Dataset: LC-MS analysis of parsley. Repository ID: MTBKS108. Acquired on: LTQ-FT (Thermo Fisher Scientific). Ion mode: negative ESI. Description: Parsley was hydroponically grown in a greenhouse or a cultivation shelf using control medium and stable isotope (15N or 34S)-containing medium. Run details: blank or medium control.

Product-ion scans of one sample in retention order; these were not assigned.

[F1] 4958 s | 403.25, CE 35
359.22[1.000];341.45[0.506];387.32[0.496];389.45[0.071];315.56[0.042];369.24[0.033];338.06[0.024];289.52[0.024];307.23[0.022]

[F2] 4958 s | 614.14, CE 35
596.24[1.000];591.15[0.588];545.63[0.484];568.11[0.455];614.46[0.344];605.78[0.320];553.55[0.305];513.51[0.215];570.22[0.210];398.11[0.200]

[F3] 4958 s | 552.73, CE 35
456.41[1.000];221.89[0.854];535.48[0.297];455.78[0.268];516.43[0.266];489.33[0.202];515.80[0.186];506.24[0.167];537.31[0.158];469.12[0.152]

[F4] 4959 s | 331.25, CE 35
313.32[1.000];285.15[0.039];315.25[0.033];234.96[0.030];295.41[0.022];268.28[0.021];251.38[0.021]

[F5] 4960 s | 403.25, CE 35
339.26[1.000];357.16[0.842];385.34[0.262];387.44[0.108];323.17[0.093];367.17[0.050];289.29[0.049];290.90[0.048];384.62[0.046];355.37[0.025]

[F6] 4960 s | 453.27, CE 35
407.34[1.000];435.09[0.048]

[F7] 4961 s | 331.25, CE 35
313.33[1.000];285.13[0.063];268.20[0.042];315.30[0.023];287.40[0.020]

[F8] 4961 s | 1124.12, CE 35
1055.55[1.000];1049.69[0.775];1105.65[0.382];761.52[0.221];1123.98[0.212];1122.32[0.176];1062.30[0.172];895.04[0.148]

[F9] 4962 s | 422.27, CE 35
358.36[1.000];404.57[0.736];342.25[0.636];375.97[0.507];340.31[0.502];326.31[0.484];324.34[0.368];386.26[0.346];378.14[0.325];282.27[0.262]

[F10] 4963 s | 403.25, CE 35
357.30[1.000];339.35[0.903];385.25[0.291];356.65[0.141];335.35[0.049];229.07[0.038];387.44[0.038];359.13[0.038];371.38[0.033];383.34[0.027]

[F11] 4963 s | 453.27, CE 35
407.43[1.000];435.05[0.062]

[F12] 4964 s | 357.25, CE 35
339.28[1.000];323.22[0.234];341.43[0.151];297.26[0.060];285.25[0.057];257.20[0.055];229.24[0.051];299.28[0.050];243.12[0.049];271.12[0.039]

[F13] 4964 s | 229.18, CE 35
211.26[1.000];183.26[0.427];209.05[0.427];213.09[0.279];193.11[0.241];171.20[0.173];201.24[0.127];93.11[0.105];160.88[0.064];169.21[0.061]

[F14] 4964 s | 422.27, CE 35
358.38[1.000];326.30[0.815];404.56[0.612];403.76[0.572];375.92[0.313];340.30[0.257];344.34[0.201];357.16[0.169];311.23[0.117];244.40[0.106]

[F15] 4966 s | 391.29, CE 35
345.31[1.000];373.18[0.433];327.41[0.220];337.24[0.086];374.09[0.046];375.34[0.038];346.67[0.025];299.48[0.022];294.31[0.020]

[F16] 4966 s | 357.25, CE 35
339.26[1.000];323.30[0.146];341.32[0.128];285.35[0.085];271.30[0.081];243.21[0.059];257.19[0.044];299.35[0.036];215.20[0.034];273.16[0.034]

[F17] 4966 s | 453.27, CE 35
407.34[1.000];435.19[0.051]

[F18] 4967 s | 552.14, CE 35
456.34[1.000];221.94[0.486];514.25[0.235];516.10[0.212];506.27[0.206];281.87[0.171];534.05[0.171];461.76[0.169];291.13[0.159];464.34[0.152]

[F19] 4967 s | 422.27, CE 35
358.48[1.000];340.24[0.480];403.82[0.231];376.57[0.208];379.04[0.172];378.27[0.141];326.37[0.137];375.94[0.122];348.64[0.119];322.46[0.117]

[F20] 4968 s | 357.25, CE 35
339.29[1.000];323.30[0.136];341.31[0.087];243.25[0.051];285.31[0.045];271.24[0.041];269.21[0.030];229.23[0.030];299.28[0.029];186.99[0.023]

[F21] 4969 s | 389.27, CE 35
345.29[1.000];373.16[0.303];327.34[0.193];374.00[0.081];337.38[0.057];375.47[0.040];357.33[0.035];200.15[0.028];323.38[0.028];299.37[0.026]

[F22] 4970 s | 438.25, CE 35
420.66[1.000];419.32[0.560];379.29[0.512];421.56[0.447];370.16[0.441];403.39[0.403];261.82[0.286];192.40[0.264];372.95[0.247];402.30[0.221]

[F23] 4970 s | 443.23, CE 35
353.29[1.000];387.30[0.963];370.96[0.415];425.46[0.397];348.40[0.241];379.46[0.221];399.17[0.218];424.59[0.183];397.21[0.166];388.51[0.144]

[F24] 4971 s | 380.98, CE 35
362.93[1.000];168.89[0.939];334.99[0.896];363.58[0.766];231.04[0.694];380.98[0.375];318.09[0.340];337.17[0.318];313.12[0.292];317.05[0.273]

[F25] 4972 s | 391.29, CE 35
345.26[1.000];373.21[0.284];327.34[0.143];337.17[0.028];335.28[0.026];374.20[0.024];376.37[0.021]

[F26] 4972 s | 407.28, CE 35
389.35[1.000];343.43[0.103];361.27[0.099];311.05[0.047];329.33[0.030]

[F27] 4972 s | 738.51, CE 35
279.24[1.000];738.55[0.294];423.06[0.113];458.67[0.094];337.20[0.076];720.01[0.075];571.45[0.050];715.84[0.049];719.16[0.047];630.95[0.041]

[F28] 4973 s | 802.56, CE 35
742.56[1.000];783.66[0.195];756.17[0.138];780.33[0.111];802.85[0.102];433.14[0.065];458.41[0.063];279.38[0.062];784.70[0.058];747.92[0.052]

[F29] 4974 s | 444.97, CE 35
381.02[1.000];427.14[0.036];400.49[0.035];388.45[0.023]

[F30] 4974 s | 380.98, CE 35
169.07[1.000];363.29[0.989];119.00[0.963];336.66[0.600];335.43[0.579];313.32[0.532];344.46[0.469];362.24[0.424];381.26[0.415];361.10[0.375]
